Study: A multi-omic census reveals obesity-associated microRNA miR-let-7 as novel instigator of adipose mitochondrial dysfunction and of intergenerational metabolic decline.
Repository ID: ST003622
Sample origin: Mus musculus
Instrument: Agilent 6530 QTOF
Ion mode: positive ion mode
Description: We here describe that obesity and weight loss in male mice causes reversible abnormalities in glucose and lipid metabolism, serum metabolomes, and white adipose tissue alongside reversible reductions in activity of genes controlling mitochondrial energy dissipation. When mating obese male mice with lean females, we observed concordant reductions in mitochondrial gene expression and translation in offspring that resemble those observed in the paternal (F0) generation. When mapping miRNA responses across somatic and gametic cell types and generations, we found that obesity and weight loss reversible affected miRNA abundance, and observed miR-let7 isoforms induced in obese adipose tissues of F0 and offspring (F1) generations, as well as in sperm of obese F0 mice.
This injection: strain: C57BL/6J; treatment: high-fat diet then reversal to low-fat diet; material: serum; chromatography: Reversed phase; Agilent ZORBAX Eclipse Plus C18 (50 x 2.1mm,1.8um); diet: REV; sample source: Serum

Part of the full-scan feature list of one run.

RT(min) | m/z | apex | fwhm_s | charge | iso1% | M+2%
0.87 | 64.017 | 4.7e4 | 3 | - | - | -
0.87 | 510.815 | 5.8e3 | 2 | - | - | -
0.87 | 374.839 | 5.1e3 | 1 | - | - | -
0.88 | 300.896 | 1.6e4 | 2 | - | - | -
0.88 | 368.883 | 1.5e4 | 2 | - | - | -
0.88 | 436.871 | 1.4e4 | 2 | - | - | -
0.88 | 640.832 | 1.0e4 | 2 | - | - | -
0.88 | 708.819 | 8.6e3 | 2 | - | - | -
0.88 | 776.807 | 7.5e3 | 2 | 1 | 17 | -
0.88 | 844.794 | 6.6e3 | 2 | - | - | -
0.88 | 912.778 | 6.1e3 | 2 | - | - | -
0.88 | 980.767 | 4.6e3 | 2 | - | - | -
0.89 | 226.952 | 1.3e5 | 2 | 1 | 4 | 1
0.89 | 90.977 | 5.0e4 | 3 | 1 | 2 | -
0.89 | 158.964 | 4.4e4 | 2 | - | - | -
0.89 | 362.927 | 2.6e4 | 2 | 1 | 7 | -
0.89 | 430.914 | 2.5e4 | 2 | 1 | 8 | -
0.89 | 498.902 | 1.8e4 | 2 | 1 | 7 | -
0.89 | 242.926 | 1.7e4 | 2 | - | - | -
0.89 | 566.889 | 1.6e4 | 1 | - | - | -
0.89 | 634.874 | 1.3e4 | 1 | - | - | -
0.89 | 702.862 | 1.2e4 | 1 | - | - | -
0.89 | 770.851 | 1.0e4 | 1 | - | - | -
0.89 | 378.900 | 4.9e3 | 2 | - | - | -
0.89 | 294.939 | 1.5e4 | 2 | - | - | -
0.90 | 352.897 | 9.6e3 | 1 | - | - | -
0.90 | 420.886 | 9.5e3 | 1 | - | - | -
0.90 | 488.874 | 7.0e3 | 1 | - | - | -
0.90 | 624.846 | 5.2e3 | 1 | - | - | -
0.90 | 216.923 | 3.8e4 | 2 | - | - | -
0.90 | 191.077 | 1.6e4 | 3 | - | - | -
0.90 | 218.920 | 1.3e4 | 1 | - | - | -
0.90 | 410.855 | 4.5e3 | 1 | - | - | -
0.91 | 206.894 | 9.7e3 | 3 | - | - | -
0.91 | 208.891 | 5.8e3 | 3 | - | - | -
0.91 | 82.945 | 5.1e3 | 12 | - | - | -
0.91 | 80.948 | 1.6e4 | 12 | - | - | -
0.92 | 219.082 | 5.5e3 | 2 | - | - | -
0.94 | 280.092 | 1.8e4 | 2 | 1 | 11 | -
0.94 | 296.066 | 8.0e3 | 2 | - | - | -
0.94 | 197.102 | 5.5e3 | 3 | - | - | -
0.94 | 113.022 | 4.4e3 | 1 | - | - | -
0.95 | 128.068 | 1.9e4 | 2 | - | - | -
0.95 | 191.041 | 5.1e3 | 2 | - | - | -
0.95 | 225.035 | 4.2e3 | 1 | - | - | -
0.95 | 104.107 | 2.2e5 | 2 | 1 | 6 | -
0.95 | 106.087 | 5.9e4 | 2 | 1 | 5 | -
0.95 | 96.922 | 4.7e3 | 12 | - | - | -
0.96 | 147.077 | 4.1e4 | 2 | - | - | -
0.96 | 219.027 | 3.4e4 | 3 | 1 | 6 | 9
0.96 | 175.119 | 2.3e4 | 2 | - | - | -
0.96 | 169.059 | 1.9e4 | 2 | - | - | -
0.96 | 196.865 | 5.1e3 | 9 | - | - | -
0.96 | 256.821 | 4.3e3 | 9 | - | - | -
0.96 | 203.053 | 3.2e5 | 3 | 1 | 7 | 2
0.96 | 383.117 | 6.9e4 | 3 | 1 | 15 | 4
0.96 | 120.066 | 1.2e4 | 2 | - | - | -
0.96 | 318.970 | 7.9e3 | 8 | 1 | 9 | 67
0.96 | 261.012 | 7.4e3 | 3 | - | - | -
0.96 | 198.086 | 6.3e3 | 2 | 1 | 13 | -
0.96 | 145.050 | 5.3e3 | 3 | - | - | -
0.96 | 221.186 | 4.4e3 | 3 | - | - | -
0.97 | 320.133 | 5.3e3 | 3 | - | - | -
0.97 | 198.862 | 4.3e3 | 9 | - | - | -
0.97 | 140.068 | 7.2e4 | 4 | 1 | 7 | -
0.97 | 156.043 | 1.6e4 | 5 | - | - | -
0.99 | 162.113 | 1.6e5 | 4 | 1 | 8 | -
0.99 | 184.095 | 1.8e4 | 3 | 1 | 8 | -
0.99 | 193.155 | 7.7e3 | 2 | 1 | 11 | -
0.99 | 279.192 | 5.7e3 | 3 | 1 | 19 | -
0.99 | 241.103 | 5.4e3 | 3 | 1 | 14 | -
0.99 | 378.926 | 4.8e3 | 6 | - | - | -
0.99 | 61.041 | 1.4e5 | 3 | 1 | 2 | -
0.99 | 121.065 | 4.6e4 | 2 | - | - | -
0.99 | 257.148 | 1.4e4 | 3 | 1 | 11 | -
0.99 | 223.093 | 8.5e3 | 3 | - | - | -
1.00 | 203.149 | 2.7e4 | 3 | 1 | 11 | -
1.00 | 114.066 | 8.7e3 | 4 | - | - | -
1.00 | 154.059 | 2.8e4 | 3 | 1 | 7 | -
1.00 | 164.093 | 1.4e4 | 3 | 1 | 9 | -
1.00 | 136.049 | 1.0e4 | 3 | - | - | -
1.00 | 281.171 | 8.7e3 | 3 | 1 | 17 | -
1.01 | 118.086 | 6.2e4 | 9 | 1 | 6 | -
1.01 | 249.156 | 5.4e4 | 3 | 1 | 11 | 2
1.01 | 271.138 | 1.1e4 | 2 | 1 | 14 | -
1.01 | 170.033 | 1.1e4 | 3 | - | - | -
1.01 | 132.077 | 2.2e5 | 3 | 1 | 6 | 1
1.01 | 263.146 | 7.4e3 | 3 | - | - | -
1.02 | 116.071 | 1.1e5 | 3 | 1 | 7 | -
1.02 | 147.111 | 6.8e3 | 12 | - | - | -
1.02 | 70.066 | 5.3e3 | 3 | - | - | -
1.02 | 146.118 | 4.3e4 | 3 | - | - | -
1.04 | 187.058 | 6.8e3 | 4 | 1 | 12 | -
1.05 | 249.149 | 3.1e4 | 2 | 1 | 13 | -
1.05 | 366.223 | 5.8e3 | 2 | - | - | -
1.05 | 144.065 | 5.3e3 | 4 | - | - | -
1.06 | 265.139 | 5.2e3 | 3 | 1 | 18 | -
1.06 | 176.163 | 4.3e3 | 3 | - | - | -
1.07 | 180.123 | 5.1e3 | 3 | 1 | 14 | -
1.08 | 231.048 | 4.7e3 | 3 | 1 | 19 | -
1.08 | 164.922 | 5.7e3 | 13 | - | - | -
1.11 | 348.071 | 3.7e4 | 4 | - | - | -
1.11 | 370.053 | 2.5e4 | 3 | 1 | 14 | 3
1.11 | 64.017 | 2.4e4 | 24 | - | - | -
1.11 | 392.034 | 1.4e4 | 3 | 1 | 15 | -
1.11 | 449.994 | 4.4e3 | 3 | 1 | 18 | 37
1.11 | 229.119 | 5.9e3 | 3 | - | - | -
1.12 | 106.086 | 3.0e4 | 7 | - | - | -
1.12 | 349.074 | 5.1e3 | 4 | 1 | 23 | -
1.13 | 266.075 | 1.5e4 | 3 | 1 | 13 | -
1.13 | 244.093 | 1.5e4 | 2 | 1 | 13 | -
1.13 | 112.051 | 1.1e4 | 2 | - | - | -
1.13 | 487.178 | 6.6e3 | 2 | - | - | -
1.14 | 203.139 | 6.0e3 | 2 | - | - | -
1.15 | 142.941 | 5.6e3 | 16 | - | - | -
1.16 | 200.975 | 4.6e3 | 3 | - | - | -
1.17 | 364.066 | 8.6e3 | 4 | 1 | 16 | -
1.17 | 386.046 | 6.5e3 | 5 | 1 | 18 | -
1.17 | 178.993 | 1.4e4 | 3 | 1 | 6 | -
1.17 | 132.987 | 1.2e4 | 3 | - | - | -
1.18 | 160.134 | 2.9e5 | 2 | 1 | 8 | -
1.19 | 219.097 | 4.8e3 | 3 | - | - | -
1.19 | 383.117 | 4.3e3 | 5 | 1 | 22 | -
1.21 | 118.087 | 1.2e6 | 3 | 1 | 6 | 1
1.21 | 72.082 | 3.1e5 | 3 | 1 | 5 | -
1.21 | 149.092 | 1.1e4 | 4 | 1 | 9 | -
1.21 | 162.051 | 8.9e3 | 3 | 1 | 11 | -
1.21 | 140.068 | 6.7e3 | 5 | 1 | 10 | -
1.22 | 171.074 | 1.1e4 | 4 | - | - | -
1.22 | 146.094 | 5.1e3 | 2 | - | - | -
1.23 | 130.086 | 2.5e4 | 3 | 1 | 8 | -
1.23 | 267.059 | 6.0e3 | 4 | - | - | -
1.23 | 148.095 | 4.2e3 | 2 | - | - | -
1.24 | 134.081 | 3.7e4 | 4 | 1 | 8 | -
1.24 | 190.994 | 9.1e3 | 5 | - | - | -
1.25 | 156.063 | 8.2e4 | 4 | 1 | 7 | -
1.25 | 133.062 | 1.3e4 | 4 | - | - | -
1.26 | 155.043 | 1.8e4 | 4 | - | - | -
1.26 | 115.051 | 5.3e3 | 4 | - | - | -
1.27 | 302.121 | 7.0e3 | 3 | 1 | 15 | -
1.27 | 262.129 | 6.0e3 | 4 | - | - | -
1.27 | 250.080 | 5.5e3 | 3 | - | - | -
1.27 | 280.140 | 2.4e4 | 4 | 1 | 12 | 3
1.28 | 455.188 | 2.6e4 | 2 | 1 | 23 | 6
1.28 | 112.051 | 2.1e4 | 2 | - | - | -
1.28 | 228.098 | 8.7e3 | 2 | - | - | -
1.28 | 250.081 | 6.1e3 | 2 | - | - | -
1.29 | 314.124 | 9.6e3 | 2 | 1 | 14 | -
1.30 | 168.066 | 1.7e4 | 2 | - | - | -
1.30 | 150.055 | 7.5e3 | 2 | - | - | -
1.31 | 118.050 | 5.6e3 | 3 | - | - | -
1.31 | 76.040 | 5.3e3 | 3 | - | - | -
1.32 | 192.160 | 1.5e4 | 2 | 1 | 12 | -
1.32 | 162.015 | 4.3e3 | 3 | - | - | -
1.33 | 226.106 | 7.0e3 | 2 | - | - | -
1.34 | 204.124 | 9.3e5 | 2 | 1 | 10 | 1
1.34 | 123.081 | 1.4e4 | 1 | - | - | -
1.34 | 407.239 | 9.4e3 | 2 | - | - | -
1.34 | 213.000 | 7.1e3 | 2 | - | - | -
1.34 | 403.013 | 5.9e3 | 3 | - | - | -
1.34 | 145.050 | 5.6e3 | 3 | - | - | -
1.34 | 169.036 | 1.1e5 | 2 | 1 | 7 | -
1.34 | 381.029 | 6.5e3 | 1 | - | - | -
1.34 | 85.029 | 4.6e3 | 3 | - | - | -
1.35 | 191.019 | 5.1e3 | 2 | - | - | -
1.35 | 248.977 | 4.3e3 | 3 | - | - | -
1.35 | 330.016 | 1.5e4 | 2 | - | - | -
1.35 | 308.037 | 1.5e4 | 2 | - | - | -
1.35 | 253.048 | 9.6e3 | 2 | - | - | -
1.36 | 123.057 | 2.8e4 | 2 | - | - | -
1.37 | 556.136 | 5.7e3 | 2 | 1 | 31 | 19
1.37 | 182.042 | 8.4e3 | 2 | - | - | -
1.37 | 278.573 | 7.2e3 | 2 | 2 | 18 | -
1.38 | 205.029 | 1.1e4 | 3 | - | - | -
1.38 | 194.022 | 9.5e3 | 2 | - | - | -
1.38 | 150.059 | 6.5e5 | 2 | 1 | 7 | 5
1.38 | 133.032 | 7.1e4 | 2 | - | - | -
1.38 | 104.054 | 4.3e4 | 2 | 1 | 6 | 6
1.38 | 135.005 | 1.7e4 | 3 | - | - | -
1.38 | 286.098 | 1.3e4 | 2 | - | - | -
1.38 | 56.050 | 1.2e4 | 2 | - | - | -
1.38 | 102.055 | 9.0e3 | 2 | - | - | -
1.38 | 104.105 | 7.0e3 | 3 | - | - | -
1.38 | 91.039 | 5.4e3 | 2 | - | - | -
1.39 | 137.046 | 1.0e5 | 2 | 1 | 7 | -
1.39 | 159.028 | 5.6e4 | 2 | 1 | 7 | -
1.39 | 295.066 | 2.2e4 | 2 | 1 | 15 | -
1.39 | 175.002 | 1.3e4 | 1 | - | - | -
1.39 | 113.021 | 1.1e4 | 3 | - | - | -
1.40 | 184.058 | 2.6e4 | 2 | - | - | -
1.40 | 162.076 | 1.5e4 | 2 | - | - | -
1.40 | 144.065 | 6.0e3 | 2 | - | - | -
1.40 | 116.071 | 1.3e4 | 2 | - | - | -
1.41 | 451.007 | 5.3e3 | 4 | 1 | 19 | -
1.42 | 229.155 | 1.0e5 | 2 | 1 | 13 | -
1.42 | 230.991 | 1.7e4 | 3 | 1 | 8 | 11
1.42 | 175.023 | 1.3e4 | 2 | - | - | -
1.42 | 147.028 | 8.2e3 | 3 | - | - | -
1.42 | 643.032 | 5.8e3 | 3 | 1 | 22 | -
1.42 | 215.017 | 3.4e5 | 3 | 1 | 7 | 2
